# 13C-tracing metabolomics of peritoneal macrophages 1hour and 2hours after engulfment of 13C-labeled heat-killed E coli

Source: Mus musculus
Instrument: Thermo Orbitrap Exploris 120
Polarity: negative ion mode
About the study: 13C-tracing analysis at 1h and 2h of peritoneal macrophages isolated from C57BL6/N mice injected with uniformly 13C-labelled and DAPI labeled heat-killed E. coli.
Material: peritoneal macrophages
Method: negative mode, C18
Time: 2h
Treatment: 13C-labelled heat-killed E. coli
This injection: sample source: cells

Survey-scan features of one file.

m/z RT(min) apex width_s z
757.503 2.36 3.5e5 1 -
251.096 2.36 3.4e5 6 -
523.217 2.36 3.1e5 10 -
93.949 2.36 3.0e5 2 -
94.981 2.36 2.3e5 14 -
380.248 2.36 1.9e5 2 -
363.185 2.36 1.6e5 4 -
430.215 2.36 1.4e5 1 -
68.996 2.36 1.3e5 6 -
873.574 2.37 5.0e5 1 -
365.250 2.37 4.5e5 4 -
375.278 2.37 2.8e5 4 -
522.221 2.37 2.2e5 13 -
768.552 2.37 2.1e5 9 -
673.482 2.37 2.1e5 1 -
913.580 2.37 2.1e5 2 -
863.563 2.37 2.0e5 2 -
149.995 2.37 1.3e5 4 -
98.283 2.37 3.4e5 1 -
378.301 2.37 1.5e5 5 -
72.993 2.37 1.3e5 1 -
700.529 2.37 1.3e5 2 -
369.269 2.38 5.4e5 5 -
291.200 2.38 5.1e5 11 -
97.328 2.38 3.8e5 1 -
807.502 2.38 3.7e5 2 -
155.002 2.38 4.1e5 19 -
295.228 2.38 1.9e5 5 -
793.535 2.38 1.7e5 6 -
402.142 2.38 2.6e5 8 -
187.098 2.38 1.8e5 5 -
728.560 2.38 1.6e5 4 -
780.570 2.38 1.5e5 2 -
112.999 2.38 1.2e5 3 -
135.043 2.38 1.1e5 3 -
893.554 2.39 4.9e5 2 1
673.563 2.39 3.6e5 2 -
867.539 2.39 3.4e5 2 1
743.487 2.39 3.3e5 2 -
335.236 2.39 3.3e5 2 -
680.472 2.39 2.7e5 5 -
763.511 2.39 1.9e5 2 -
198.881 2.39 1.7e5 1 -
470.287 2.39 1.3e5 4 -
276.058 2.39 1.3e5 2 -
479.118 2.39 1.3e5 2 -
403.138 2.39 7.1e5 17 -
719.487 2.39 5.8e5 2 1
344.170 2.39 5.7e5 9 -
673.463 2.39 3.1e5 8 -
895.443 2.39 2.8e5 2 -
564.250 2.39 2.5e5 17 -
478.294 2.39 2.2e5 4 -
739.534 2.39 2.0e5 8 -
375.281 2.39 1.9e5 2 -
596.348 2.39 1.3e5 2 -
91.394 2.40 5.5e5 2 -
97.328 2.40 4.0e5 4 -
483.328 2.40 3.0e5 3 -
307.205 2.40 2.6e5 3 -
794.571 2.40 2.4e5 4 -
792.554 2.40 2.1e5 11 -
88.004 2.40 1.8e5 11 -
685.965 2.40 1.6e5 4 2
586.531 2.40 1.4e5 2 -
774.539 2.40 4.9e5 2 1
82.834 2.40 2.9e5 2 -
711.478 2.40 1.6e5 5 2
248.973 2.40 1.6e5 9 -
351.231 2.40 1.4e5 5 -
491.191 2.41 5.2e5 23 -
455.278 2.41 2.6e5 6 -
447.244 2.41 2.5e5 4 -
339.140 2.41 2.3e5 2 -
448.239 2.41 1.9e5 2 -
95.504 2.41 1.8e5 1 -
733.435 2.41 1.6e5 3 -
129.056 2.41 1.6e5 2 -
192.083 2.41 1.5e5 4 -
791.543 2.41 1.4e5 2 -
518.264 2.41 1.3e5 3 -
426.189 2.41 4.1e5 4 -
337.143 2.41 3.6e5 2 -
367.246 2.41 3.2e5 6 -
82.946 2.41 1.1e5 2 -
333.220 2.41 1.1e5 3 -
602.483 2.42 3.4e5 2 -
505.206 2.42 3.1e5 9 -
587.356 2.42 2.4e5 2 -
488.271 2.42 2.4e5 4 -
430.216 2.42 2.3e5 2 -
530.302 2.42 2.3e5 2 -
361.187 2.42 1.9e5 2 -
521.397 2.42 1.9e5 2 -
677.449 2.42 1.7e5 6 -
114.949 2.42 1.4e5 3 -
277.184 2.42 6.1e5 28 1
863.563 2.42 1.5e5 5 -
412.171 2.42 1.2e5 2 -
99.926 2.42 3.3e5 16 -
809.534 2.42 2.3e5 4 -
551.158 2.42 1.4e5 1 -
501.230 2.42 1.3e5 2 -
780.570 2.42 1.3e5 5 -
713.491 2.42 9.8e4 1 -
871.444 2.43 4.3e5 2 -
134.897 2.43 3.8e5 4 -
91.317 2.43 2.7e5 4 -
483.041 2.43 2.5e5 2 -
687.477 2.43 2.5e5 4 -
298.247 2.43 1.7e5 4 -
199.007 2.43 1.6e5 13 -
871.691 2.43 1.5e5 8 -
417.209 2.43 1.4e5 4 -
194.906 2.43 1.0e5 4 -
402.144 2.43 3.0e5 4 -
369.301 2.43 2.7e5 2 -
698.973 2.43 2.0e5 7 -
661.376 2.43 1.3e5 5 -
160.038 2.43 1.3e5 3 -
779.517 2.43 8.6e4 2 -
91.394 2.44 3.3e5 1 -
180.034 2.44 2.3e5 14 -
921.458 2.44 1.4e5 2 -
96.618 2.44 1.4e5 1 -
80.001 2.44 1.3e5 2 -
147.959 2.44 1.1e5 2 -
368.249 2.44 1.0e5 5 -
437.287 2.44 5.1e5 4 -
185.028 2.44 5.0e5 21 -
225.186 2.44 3.4e5 2 -
723.497 2.44 2.7e5 10 -
366.217 2.44 2.7e5 4 -
526.203 2.44 2.6e5 8 -
339.231 2.44 2.5e5 30 -
665.317 2.44 2.1e5 11 -
266.151 2.44 1.9e5 17 -
519.258 2.44 1.6e5 2 -
823.579 2.44 1.5e5 2 -
121.016 2.44 1.4e5 1 -
762.529 2.44 1.4e5 4 -
895.571 2.45 3.5e5 2 1
255.088 2.45 2.5e5 2 -
345.174 2.45 1.9e5 15 -
92.928 2.45 2.4e5 5 -
299.202 2.45 2.0e5 1 -
733.434 2.45 1.8e5 3 -
603.352 2.45 1.8e5 10 -
757.525 2.45 1.7e5 3 -
437.246 2.46 6.5e5 2 -
91.317 2.46 2.8e5 2 -
439.244 2.46 2.5e5 2 -
66.010 2.46 1.7e5 5 -
623.216 2.46 1.6e5 7 -
461.291 2.46 1.6e5 2 -
596.348 2.46 1.5e5 5 -
793.558 2.46 1.4e5 1 -
155.866 2.46 6.6e5 4 -
847.647 2.46 3.5e5 4 -
309.174 2.46 2.6e5 3 -
389.286 2.46 2.2e5 6 -
375.278 2.46 1.7e5 3 -
673.481 2.46 1.7e5 4 -
700.484 2.46 1.6e5 4 -
333.221 2.46 1.5e5 1 -
419.133 2.46 1.4e5 6 -
506.208 2.46 1.3e5 2 -
419.169 2.46 1.2e5 3 -
88.615 2.47 3.4e5 2 -
698.471 2.47 2.7e5 16 -
700.529 2.47 2.4e5 4 -
794.570 2.47 1.7e5 4 -
844.564 2.47 1.5e5 2 -
80.002 2.47 1.3e5 2 -
161.914 2.47 1.3e5 4 -
128.010 2.47 3.7e5 5 -
732.439 2.47 2.1e5 3 -
728.560 2.47 2.0e5 1 -
776.560 2.47 1.9e5 3 -
704.569 2.47 1.8e5 2 -
382.264 2.47 1.7e5 9 -
371.317 2.47 1.3e5 1 -
284.268 2.47 1.2e5 3 -
713.492 2.47 9.9e4 3 -
563.248 2.47 6.7e5 16 -
759.518 2.47 5.8e5 2 -
447.236 2.47 5.5e5 17 -
91.317 2.47 3.0e5 3 -
509.386 2.47 3.0e5 5 -
669.298 2.47 2.8e5 5 -
793.535 2.47 2.6e5 4 -
398.258 2.47 2.6e5 3 -
160.937 2.47 2.5e5 12 -
611.329 2.47 2.4e5 3 -
612.386 2.47 1.7e5 3 -
756.529 2.47 1.7e5 4 -
518.263 2.47 1.7e5 7 -
688.492 2.47 1.6e5 6 -
127.341 2.47 1.5e5 9 -
240.077 2.47 1.3e5 5 -
278.188 2.47 1.2e5 2 -
343.268 2.47 1.1e5 4 -
475.381 2.47 1.1e5 2 -
525.201 2.48 6.4e5 9 -
457.258 2.48 6.3e5 34 1
369.269 2.48 6.0e5 10 -
185.075 2.48 1.5e5 3 -
591.335 2.48 2.1e5 8 -
161.022 2.48 1.6e5 6 -
134.865 2.48 1.2e5 6 -
725.996 2.48 1.1e5 3 -
126.965 2.49 6.9e5 75 -
301.217 2.49 6.0e5 2 -
344.170 2.49 4.4e5 2 -
523.341 2.49 1.7e5 4 -
864.592 2.49 1.6e5 2 -
505.375 2.49 1.3e5 3 -
481.331 2.49 6.9e5 78 -
365.253 2.49 4.5e5 4 -
845.556 2.49 3.5e5 1 1
509.343 2.49 3.1e5 4 -
509.337 2.49 2.7e5 4 -
227.202 2.49 1.3e5 2 -
460.258 2.49 1.0e5 2 -
256.236 2.49 9.1e4 2 -
537.383 2.50 4.4e5 22 -
369.241 2.50 1.8e5 6 -
649.304 2.50 1.6e5 2 -
504.211 2.50 1.2e5 3 -
128.035 2.50 2.2e5 6 -
785.556 2.50 1.3e5 2 -
349.091 2.50 1.0e5 5 -
98.395 2.51 7.0e5 5 -
213.186 2.51 5.8e5 2 -
543.482 2.51 3.7e5 2 -
551.130 2.51 3.5e5 2 -
497.093 2.51 3.0e5 1 -
448.239 2.51 1.5e5 2 -
365.277 2.51 6.4e5 44 -
776.576 2.51 3.9e5 2 -
91.618 2.51 2.8e5 2 -
499.090 2.51 2.5e5 1 -
72.993 2.51 1.6e5 5 -
121.030 2.51 1.6e5 14 -
537.394 2.51 1.5e5 7 -
91.816 2.51 1.2e5 11 -
785.534 2.51 2.9e5 2 -
80.002 2.51 1.7e5 3 -
121.016 2.51 1.6e5 6 -
775.571 2.51 1.5e5 1 -
711.981 2.51 1.4e5 3 -
774.568 2.51 1.4e5 1 -
353.200 2.51 1.3e5 2 -
201.957 2.52 4.8e5 25 -
137.941 2.52 3.0e5 8 -
221.640 2.52 1.5e5 1 -
365.240 2.52 1.4e5 3 -
98.618 2.52 5.0e5 2 -
517.261 2.52 4.2e5 16 -
221.390 2.52 3.5e5 2 -
493.188 2.52 3.0e5 6 -
693.472 2.52 2.7e5 2 -
660.381 2.52 1.7e5 2 -
160.038 2.52 1.6e5 4 -
221.386 2.52 1.5e5 2 -
112.999 2.52 1.3e5 13 -
173.046 2.52 1.2e5 8 -
135.945 2.53 5.5e5 14 -
439.262 2.53 2.9e5 1 -
901.604 2.53 1.8e5 2 -
160.912 2.53 1.6e5 7 -
525.357 2.53 1.5e5 8 -
127.341 2.53 1.5e5 2 -
338.237 2.53 1.4e5 6 -
821.648 2.53 1.4e5 6 -
895.570 2.53 1.0e5 3 -
369.269 2.53 6.6e5 14 -
134.897 2.53 3.6e5 6 -
686.471 2.53 2.0e5 8 -
101.024 2.53 1.9e5 1 -
809.518 2.53 1.7e5 3 -
185.075 2.53 1.4e5 2 -
135.042 2.53 1.2e5 4 -
341.161 2.53 1.0e5 2 -
97.328 2.54 2.8e5 4 -
524.380 2.54 1.4e5 3 -
149.995 2.54 1.4e5 9 -
331.284 2.54 9.8e4 2 -
459.255 2.54 3.5e5 2 -
365.245 2.54 2.8e5 14 -
277.217 2.54 2.5e5 2 -
284.268 2.54 1.5e5 2 -
509.261 2.54 1.4e5 3 -
728.560 2.54 1.3e5 1 -
704.569 2.54 1.3e5 2 -
404.140 2.54 8.9e4 1 -
389.288 2.55 2.3e5 5 -
607.513 2.55 1.3e5 1 -
255.088 2.55 1.3e5 2 -
450.297 2.55 1.2e5 2 -
481.302 2.55 1.2e5 2 -
492.192 2.55 1.2e5 3 -
721.503 2.55 2.7e5 2 -
793.534 2.55 1.4e5 2 -
448.239 2.55 1.1e5 2 -
117.932 2.55 1.1e5 3 -
147.019 2.55 9.8e4 2 -
305.216 2.55 9.1e4 2 -
187.098 2.56 2.8e5 4 -
413.291 2.56 2.7e5 1 -
733.434 2.56 1.7e5 6 -
393.312 2.56 1.2e5 4 -
299.259 2.56 1.1e5 2 -
612.386 2.56 1.1e5 2 -
685.462 2.56 1.0e5 2 -
278.050 2.56 9.3e4 2 -
171.103 2.56 5.5e5 1 -
801.625 2.56 1.6e5 1 1
466.310 2.56 1.4e5 2 -
83.058 2.56 1.8e5 2 -
239.202 2.56 1.5e5 3 -
278.188 2.56 1.5e5 3 -
711.478 2.56 1.4e5 5 -
148.994 2.56 1.3e5 4 -
199.007 2.56 1.2e5 4 -
85.948 2.57 5.7e5 1 -
157.123 2.57 1.4e5 3 -
91.317 2.57 2.9e5 6 -
389.331 2.57 2.0e5 8 -
551.363 2.57 1.8e5 6 -
763.572 2.57 1.7e5 4 -
161.914 2.57 1.5e5 2 -
341.167 2.57 1.3e5 2 -
780.569 2.57 1.3e5 3 -
873.459 2.58 5.4e5 2 1
680.973 2.58 1.7e5 4 -
761.560 2.58 1.4e5 2 -
94.925 2.58 1.3e5 3 -
661.376 2.58 1.3e5 4 -
160.038 2.58 1.2e5 3 -
91.816 2.58 1.2e5 2 -
158.912 2.58 1.1e5 3 -
256.236 2.58 1.1e5 3 -
114.020 2.58 9.5e4 2 -
734.972 2.58 8.6e4 2 -
871.571 2.58 6.0e5 3 1
712.487 2.58 2.6e5 1 -
509.342 2.58 2.5e5 5 -
86.172 2.58 2.1e5 2 -
411.288 2.58 1.6e5 12 -
193.385 2.58 1.5e5 1 -
95.728 2.59 2.1e5 3 -
448.187 2.59 1.8e5 11 -
366.284 2.59 1.3e5 3 -
551.158 2.59 1.1e5 3 -
194.906 2.59 1.0e5 5 -
752.552 2.59 9.8e4 3 -
95.840 2.59 8.0e4 2 -
673.464 2.59 2.1e5 6 -
537.394 2.59 1.8e5 2 -
284.268 2.59 1.3e5 2 -
580.361 2.59 9.5e4 3 -
241.217 2.60 2.0e5 4 -
389.283 2.60 1.8e5 4 -
680.473 2.60 1.2e5 5 -
685.965 2.60 1.1e5 5 -
860.538 2.60 8.9e4 3 -
65.482 2.60 7.1e4 3 -
65.014 2.60 1.4e5 10 -
673.481 2.60 1.2e5 2 -
126.905 2.60 1.1e5 3 -
522.221 2.60 9.7e4 4 -
116.926 2.60 3.1e5 1 -
564.345 2.60 1.6e5 4 -
698.973 2.60 1.5e5 5 -
327.180 2.60 1.3e5 6 -
375.278 2.60 1.2e5 4 -
871.690 2.60 1.1e5 4 -
819.551 2.60 1.1e5 4 -
845.633 2.60 1.1e5 2 -
160.943 2.60 1.1e5 8 -
521.398 2.60 1.0e5 3 -
117.932 2.60 9.2e4 1 -
526.378 2.60 9.1e4 4 -
278.055 2.60 7.9e4 3 -
377.086 2.60 7.8e4 2 -
83.025 2.61 6.1e5 1 -
586.362 2.61 2.3e5 22 -
547.422 2.61 1.5e5 16 -
571.512 2.61 8.0e4 2 -
307.195 2.61 7.2e4 2 -
597.368 2.61 1.5e5 2 -
135.042 2.61 1.5e5 15 -
457.275 2.61 1.3e5 2 -
712.988 2.61 1.3e5 3 -
660.381 2.61 1.2e5 3 -
255.088 2.61 1.1e5 3 -
686.471 2.61 1.0e5 2 -
883.534 2.61 1.0e5 2 -
136.893 2.62 3.2e5 1 -
